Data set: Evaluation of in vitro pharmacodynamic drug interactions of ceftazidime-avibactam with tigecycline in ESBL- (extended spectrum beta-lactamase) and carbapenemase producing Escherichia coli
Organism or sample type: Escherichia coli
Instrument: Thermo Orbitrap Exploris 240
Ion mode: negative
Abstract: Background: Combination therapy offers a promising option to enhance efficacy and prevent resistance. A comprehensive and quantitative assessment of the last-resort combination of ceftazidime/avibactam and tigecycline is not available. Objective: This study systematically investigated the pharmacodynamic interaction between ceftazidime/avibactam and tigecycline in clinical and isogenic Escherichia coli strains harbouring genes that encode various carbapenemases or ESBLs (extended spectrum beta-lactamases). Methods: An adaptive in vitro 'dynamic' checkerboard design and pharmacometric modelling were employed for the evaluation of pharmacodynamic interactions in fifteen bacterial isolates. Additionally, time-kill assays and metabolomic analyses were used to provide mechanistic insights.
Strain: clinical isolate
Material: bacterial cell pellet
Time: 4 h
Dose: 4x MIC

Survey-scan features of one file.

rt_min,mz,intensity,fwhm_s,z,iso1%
2.79,61.018,2.1e6,11,-,-
2.79,293.052,5.4e5,9,1,11
2.80,309.026,2.4e5,9,1,13
2.80,232.930,7.8e4,11,-,-
2.81,171.008,1.8e5,9,-,-
2.81,192.990,1.2e5,12,-,-
2.81,145.052,8.2e4,5,-,-
2.81,234.957,8.1e4,8,-,-
2.82,61.018,2.1e6,4,-,-
2.82,220.009,3.0e5,12,-,-
2.82,119.947,7.5e4,63,-,-
2.86,115.004,1.9e5,16,-,-
2.86,314.209,1.3e5,9,-,-
2.87,132.868,6.5e5,15,-,-
2.88,136.863,1.7e5,10,-,-
2.90,167.837,3.4e5,4,-,-
2.91,106.041,1.6e6,2,-,-
2.91,101.025,4.1e5,10,1,4
2.91,110.976,1.3e5,6,-,-
2.92,190.037,2.1e5,15,1,9
2.93,167.837,4.8e5,9,-,-
2.93,136.863,1.5e5,10,-,-
2.94,169.834,4.0e5,14,-,-
2.94,171.832,1.7e5,14,-,-
2.95,106.041,8.1e5,2,-,-
2.95,129.019,9.0e4,21,-,-
2.97,172.830,9.3e4,12,-,-
2.97,133.052,8.8e4,2,-,-
2.98,65.015,6.7e5,19,-,-
2.98,170.833,2.0e5,13,-,-
2.98,107.036,1.7e5,3,-,-
2.98,145.052,1.5e5,2,-,-
2.98,251.079,1.4e5,8,-,-
2.98,107.045,1.3e5,3,-,-
2.98,132.057,1.3e5,3,-,-
2.98,130.041,1.1e5,2,-,-
2.98,171.068,1.1e5,3,-,-
2.98,186.079,8.8e4,4,-,-
2.98,157.052,8.4e4,3,-,-
2.98,131.036,7.6e4,4,-,-
2.99,61.018,1.9e6,3,-,-
2.99,172.098,1.3e5,9,1,10
3.01,229.156,4.3e5,14,1,13
3.03,180.924,1.4e5,47,-,-
3.03,149.028,1.4e5,16,1,13
3.03,168.836,1.2e5,13,-,-
3.06,141.017,1.3e6,25,-,-
3.08,61.018,2.1e6,6,-,-
3.09,146.966,1.7e6,6,-,-
3.10,61.018,2.1e6,2,-,-
3.10,171.068,1.3e5,3,-,-
3.10,186.079,8.8e4,6,-,-
3.10,190.859,8.0e4,10,-,-
3.11,132.868,5.3e5,4,-,-
3.11,145.052,9.1e4,3,-,-
3.13,217.878,2.1e5,9,-,-
3.15,243.899,1.1e6,8,-,-
3.15,198.904,3.1e5,6,-,-
3.15,197.852,1.5e5,10,-,-
3.15,250.892,9.9e4,5,-,-
3.15,231.944,9.5e4,8,-,-
3.15,225.870,8.6e4,7,-,-
3.16,61.018,2.1e6,8,-,-
3.16,106.041,1.5e6,2,-,-
3.16,171.068,1.7e5,4,-,-
3.16,186.079,1.2e5,4,-,-
3.16,195.855,1.2e5,11,-,-
3.16,417.873,1.1e5,7,-,-
3.16,194.974,1.0e5,3,-,-
3.16,203.940,9.4e4,11,-,-
3.16,223.799,8.9e4,8,-,-
3.16,225.090,7.5e4,7,-,-
3.17,244.897,2.2e6,6,-,-
3.17,245.895,4.0e5,8,-,-
3.17,223.873,3.2e5,7,-,-
3.17,161.914,2.0e5,8,-,-
3.17,159.887,1.3e5,8,-,-
3.17,225.927,1.1e5,8,-,-
3.17,433.847,1.1e5,7,-,-
3.17,518.824,7.9e4,7,-,-
3.17,63.993,7.8e4,11,-,-
3.18,221.875,5.7e5,7,-,-
3.18,194.856,2.3e5,10,-,-
3.18,248.894,2.1e5,4,-,-
3.18,196.853,1.8e5,12,-,-
3.18,304.115,1.0e5,11,-,-
3.18,117.056,7.7e4,32,-,-
3.19,83.025,8.6e5,42,-,-
3.19,109.041,3.6e5,4,-,-
3.19,107.036,2.6e5,4,-,-
3.19,145.052,2.4e5,3,-,-
3.19,107.045,2.1e5,3,-,-
3.19,124.052,1.9e5,4,-,-
3.19,132.057,1.6e5,4,-,-
3.19,120.057,1.3e5,3,-,-
3.19,130.041,1.3e5,4,-,-
3.19,162.940,1.3e5,8,-,-
3.19,133.052,1.2e5,4,-,-
3.19,157.052,1.2e5,4,-,-
3.19,131.036,1.1e5,3,-,-
3.19,159.068,1.1e5,4,-,-
3.19,163.063,1.1e5,4,-,-
3.19,118.041,1.0e5,4,-,-
3.19,123.057,8.0e4,6,-,-
3.19,198.079,7.7e4,5,-,-
3.20,65.015,6.9e5,6,-,-
3.22,73.030,9.5e5,18,-,-
3.22,296.100,7.6e4,8,-,-
3.24,129.056,1.9e5,13,-,-
3.24,136.863,1.4e5,12,-,-
3.25,132.868,5.4e5,33,-,-
3.25,153.020,9.5e4,17,-,-
3.28,61.018,2.0e6,4,-,-
3.29,167.837,4.9e5,6,-,-
3.29,136.863,1.2e5,6,-,-
3.31,129.056,2.3e5,7,1,8
3.32,170.833,1.4e5,28,-,-
3.33,61.018,2.1e6,8,-,-
3.33,106.041,2.1e6,3,-,-
3.33,145.052,1.2e5,4,-,-
3.35,171.832,1.9e5,24,-,-
3.36,61.018,2.1e6,5,-,-
3.36,167.837,5.4e5,12,-,-
3.36,169.834,4.7e5,24,-,-
3.36,179.038,1.2e5,22,1,11
3.36,168.836,8.9e4,27,-,-
3.37,99.009,5.6e5,12,1,5
3.37,131.035,2.6e5,12,-,-
3.39,136.863,1.1e5,8,-,-
3.40,65.015,7.6e5,27,-,-
3.40,107.036,2.0e5,9,-,-
3.40,145.052,1.8e5,2,-,-
3.40,107.045,1.8e5,3,-,-
3.40,132.057,1.6e5,4,-,-
3.40,130.041,1.3e5,3,-,-
3.40,118.041,1.1e5,8,-,-
3.40,159.068,1.0e5,9,-,-
3.40,82.030,8.3e4,12,-,-
3.40,131.036,8.2e4,2,-,-
3.40,136.052,7.6e4,4,-,-
3.42,196.995,7.5e4,88,-,-
3.44,73.030,9.9e5,10,-,-
3.45,275.104,8.2e4,11,-,-
3.46,61.018,2.1e6,5,-,-
3.46,232.925,1.1e5,29,-,-
3.47,106.041,2.0e6,3,-,-
3.47,85.030,1.5e5,50,-,-
3.49,73.030,1.0e6,3,-,-
3.49,145.052,1.8e5,4,-,-
3.49,172.958,1.6e5,97,-,-
3.49,157.052,1.2e5,10,-,-
3.49,133.052,1.0e5,9,-,-
3.49,131.037,8.3e4,3,-,-
3.51,116.929,2.4e5,70,-,-
3.51,208.935,1.3e5,25,-,-
3.52,106.041,1.3e6,4,-,-
3.52,167.837,4.5e5,9,-,-
3.53,61.018,2.0e6,3,-,-
3.54,73.030,9.9e5,3,-,-
3.57,61.018,2.0e6,3,-,-
3.59,61.018,2.1e6,8,-,-
3.59,136.863,1.3e5,23,-,-
3.60,73.030,1.1e6,8,-,-
3.61,145.052,2.2e5,2,-,-
3.61,107.036,2.0e5,2,-,-
3.61,132.057,1.5e5,2,-,-
3.61,186.079,1.1e5,6,-,-
3.61,163.063,9.4e4,2,-,-
3.61,131.037,9.3e4,4,-,-
3.61,147.068,7.5e4,6,-,-
3.65,61.018,2.1e6,6,-,-
3.65,158.939,9.0e4,166,-,-
3.67,170.092,3.4e5,6,-,-
3.67,152.030,2.5e5,3,-,-
3.68,106.041,1.5e6,3,-,-
3.69,61.018,2.0e6,3,-,-
3.75,73.030,1.2e6,6,-,-
3.76,241.120,1.1e6,12,1,12
3.76,170.092,5.4e5,5,-,-
3.76,169.062,8.6e4,13,-,-
3.76,121.030,7.6e4,10,-,-
3.77,61.018,2.1e6,5,-,-
3.77,152.023,1.1e5,15,-,-
3.78,65.015,7.4e5,14,-,-
3.78,109.041,4.8e5,3,-,-
3.78,91.030,3.6e5,4,-,-
3.78,107.036,3.1e5,3,-,-
3.78,132.057,2.6e5,3,-,-
3.78,107.045,2.4e5,3,-,-
3.78,124.052,2.4e5,3,-,-
3.78,130.041,1.9e5,3,-,-
3.78,120.057,1.7e5,3,-,-
3.78,171.068,1.6e5,3,-,-
3.78,92.025,1.5e5,3,-,-
3.78,159.068,1.5e5,3,-,-
3.78,157.052,1.4e5,3,-,-
3.78,118.041,1.3e5,3,-,-
3.78,133.052,1.2e5,3,-,-
3.78,148.052,1.2e5,3,-,-
3.78,136.052,1.2e5,3,-,-
3.78,105.046,1.1e5,3,-,-
3.78,131.036,1.1e5,3,-,-
3.78,163.063,1.1e5,4,-,-
3.78,134.036,1.0e5,3,-,-
3.78,123.057,9.6e4,3,-,-
3.78,121.052,8.2e4,3,-,-
3.78,134.072,8.0e4,3,-,-
3.78,122.036,7.6e4,4,-,-
3.80,304.115,1.5e5,11,1,13
3.80,341.016,1.2e5,12,1,14
3.81,214.022,4.0e5,18,1,7
3.81,250.952,1.9e5,15,-,-
3.81,108.020,1.4e5,14,-,-
3.81,145.052,1.4e5,5,-,-
3.82,61.018,2.1e6,4,-,-
3.82,325.042,3.6e5,11,-,-
3.82,236.004,2.7e5,17,-,-
3.84,152.030,3.9e5,4,-,-
3.86,61.018,2.1e6,6,-,-
3.88,61.018,2.1e6,3,-,-
3.90,106.041,1.1e6,4,-,-
3.96,61.018,2.1e6,4,-,-
3.96,170.092,1.3e6,12,-,-
3.98,83.025,1.1e6,9,-,-
3.98,109.041,4.1e5,4,-,-
3.98,171.068,3.0e5,3,-,-
3.98,107.036,3.0e5,4,-,-
3.98,186.079,2.3e5,3,-,-
3.98,124.052,2.3e5,4,-,-
3.98,157.052,2.2e5,3,-,-
3.98,145.052,2.2e5,4,-,-
3.98,132.057,2.1e5,4,-,-
3.98,107.045,1.8e5,4,-,-
3.98,159.068,1.7e5,3,-,-
3.98,163.063,1.7e5,3,-,-
3.98,133.052,1.6e5,3,-,-
3.98,198.079,1.5e5,3,-,-
3.98,130.041,1.5e5,4,-,-
3.98,172.063,1.4e5,3,-,-
3.98,213.090,1.3e5,3,-,-
3.98,118.041,1.3e5,4,-,-
3.98,65.999,1.2e5,4,-,-
3.98,210.079,1.1e5,3,-,-
3.98,225.090,1.1e5,3,-,-
3.98,131.037,1.0e5,3,-,-
3.98,173.084,9.9e4,3,-,-
3.98,123.057,9.7e4,4,-,-
3.98,105.046,9.2e4,4,-,-
3.98,136.052,8.7e4,4,-,-
3.98,175.063,8.5e4,3,-,-
3.98,148.052,8.2e4,4,-,-
3.98,183.068,8.1e4,3,-,-
3.98,121.052,7.9e4,4,-,-
3.98,184.063,7.8e4,3,-,-
3.98,189.078,7.7e4,3,-,-
3.98,122.036,7.6e4,4,-,-
3.99,61.018,2.1e6,3,-,-
4.00,73.030,1.1e6,6,-,-
4.00,147.066,1.2e5,57,-,-
4.02,170.092,1.6e6,4,-,-
4.03,179.038,1.2e5,44,-,-
4.03,329.153,9.3e4,72,-,-
4.04,61.018,2.1e6,11,-,-
4.05,109.041,4.5e5,3,-,-
4.05,107.036,3.4e5,3,-,-
4.05,91.030,3.2e5,3,-,-
4.05,145.052,3.2e5,3,-,-
4.05,132.057,2.6e5,3,-,-
4.05,107.045,2.4e5,3,-,-
4.05,120.057,1.7e5,3,-,-
4.05,130.041,1.7e5,3,-,-
4.05,131.037,1.6e5,4,-,-
4.05,157.052,1.5e5,3,-,-
4.05,171.068,1.5e5,3,-,-
4.05,92.026,1.5e5,3,-,-
4.05,133.052,1.3e5,3,-,-
4.05,118.041,1.2e5,3,-,-
4.05,159.068,1.2e5,3,-,-
4.05,82.030,1.2e5,3,-,-
4.05,163.063,1.2e5,3,-,-
4.05,121.052,1.1e5,3,-,-
4.05,186.079,1.0e5,3,-,-
4.05,105.046,1.0e5,3,-,-
4.05,148.052,9.7e4,3,-,-
4.05,136.052,9.4e4,3,-,-
4.05,123.057,9.0e4,3,-,-
4.05,134.036,8.6e4,3,-,-
4.05,110.036,8.2e4,3,-,-
4.05,198.079,7.8e4,4,-,-
4.05,138.067,7.7e4,4,-,-
4.06,87.009,9.9e5,6,-,-
4.08,316.188,9.0e4,14,-,-
4.09,73.030,1.1e6,11,-,-
4.09,194.906,2.8e5,31,-,-
4.09,236.953,8.6e4,40,-,-
4.11,87.009,1.2e6,3,1,3
4.11,171.068,1.8e5,4,-,-
4.11,157.052,1.2e5,4,-,-
4.11,186.079,1.1e5,3,-,-
4.11,213.090,1.0e5,3,-,-
4.11,194.974,8.4e4,3,-,-
4.11,198.079,8.0e4,4,-,-
4.12,65.015,5.0e5,4,-,-
4.12,107.036,1.9e5,3,-,-
4.12,145.052,1.4e5,3,-,-
4.12,132.057,1.3e5,4,-,-
4.12,107.045,1.2e5,3,-,-
4.12,118.041,7.7e4,7,-,-
4.17,87.009,1.2e6,8,-,-
4.19,283.069,2.3e5,11,1,12
4.19,304.979,7.6e4,34,-,-
4.22,61.018,2.0e6,9,-,-
4.25,137.105,8.5e5,11,-,-
4.26,106.041,1.6e6,4,-,-
4.27,73.030,8.4e5,6,-,-
4.28,61.018,2.0e6,4,-,-
4.28,130.087,1.9e5,17,-,-
4.29,65.015,8.1e5,11,-,-
4.29,109.041,4.1e5,3,1,5
4.29,91.030,2.7e5,4,-,-
4.29,107.036,2.6e5,3,-,-
4.29,132.057,2.2e5,3,-,-
4.29,107.045,2.1e5,3,-,-
4.29,145.052,2.0e5,3,-,-
4.29,124.052,1.9e5,3,-,-
4.29,130.041,1.4e5,3,-,-
4.29,92.026,1.3e5,3,-,-
4.29,133.052,1.3e5,4,-,-
4.29,157.052,1.3e5,3,-,-
4.29,131.036,1.2e5,3,-,-
4.29,65.999,1.1e5,4,-,-
4.29,118.041,1.0e5,3,-,-
4.29,186.079,1.0e5,4,-,-
4.29,159.068,1.0e5,3,-,-
4.29,163.063,9.8e4,3,-,-
4.29,148.052,9.1e4,3,-,-
4.29,110.036,8.4e4,3,-,-
4.29,82.030,8.0e4,5,-,-
4.29,105.046,7.9e4,3,-,-
4.29,121.052,7.8e4,4,-,-
4.29,123.057,7.7e4,3,-,-
4.29,134.036,7.6e4,4,-,-
4.33,130.088,2.4e5,6,-,-
4.37,61.018,2.0e6,4,-,-
4.37,349.077,1.1e5,12,1,15
4.39,330.070,2.2e5,10,-,-
4.39,133.992,9.3e4,83,-,-
4.40,61.018,2.1e6,3,-,-
4.40,303.050,8.7e4,11,-,-
4.47,61.018,2.1e6,6,-,-
4.48,261.125,1.9e5,15,-,-
4.49,106.041,7.5e5,4,-,-
4.50,170.095,7.9e4,5,-,-
4.52,241.120,8.9e4,12,1,13
4.53,61.018,2.1e6,10,-,-
4.53,65.015,4.1e5,6,-,-
4.55,259.076,1.2e5,13,1,13
4.58,156.991,3.6e5,175,-,-
4.59,61.018,2.0e6,3,-,-
4.61,61.018,2.0e6,5,-,-
4.61,137.105,1.8e6,22,-,-
4.61,65.015,3.8e5,4,-,-
4.63,179.038,1.0e5,8,-,-
4.64,132.868,5.4e5,13,-,-
4.65,180.924,1.5e5,53,-,-
4.68,61.018,2.1e6,6,-,-
4.68,136.863,1.3e5,20,-,-
4.69,137.105,1.9e6,5,-,-
4.69,132.868,5.9e5,8,-,-
4.69,130.087,3.8e5,20,-,-
4.71,65.015,3.7e5,11,-,-
4.72,170.833,4.9e5,14,1,6
4.72,168.836,3.2e5,17,-,-
4.73,197.852,1.9e5,14,1,10
4.73,195.855,1.8e5,14,-,-
4.73,174.829,1.1e5,18,-,-
4.76,73.030,7.5e5,9,-,-
4.78,170.833,3.1e5,6,-,-
4.78,136.863,1.8e5,8,-,-
4.78,115.040,1.6e5,18,-,-
4.79,106.041,8.2e5,3,-,-
4.80,73.030,8.4e5,11,-,-
4.81,132.868,6.6e5,6,-,-
4.83,65.015,3.1e5,7,-,-
4.84,235.020,9.4e4,9,-,-
4.86,133.016,8.4e4,7,-,-
4.87,169.089,9.7e5,4,-,-
4.87,153.065,7.7e5,4,-,-
4.87,103.040,1.8e5,19,-,-
4.88,125.901,8.5e4,39,-,-
4.89,171.103,7.5e4,7,-,-
4.90,343.124,2.2e5,9,1,14
4.90,170.122,1.7e5,5,-,-
4.90,359.098,1.5e5,7,-,-
4.91,61.018,2.1e6,4,-,-
4.91,321.141,9.6e4,8,-,-
4.92,552.178,7.8e4,7,-,-
4.93,169.089,1.6e6,4,-,-
4.93,153.065,1.2e6,4,-,-
4.93,255.070,5.1e5,14,-,-
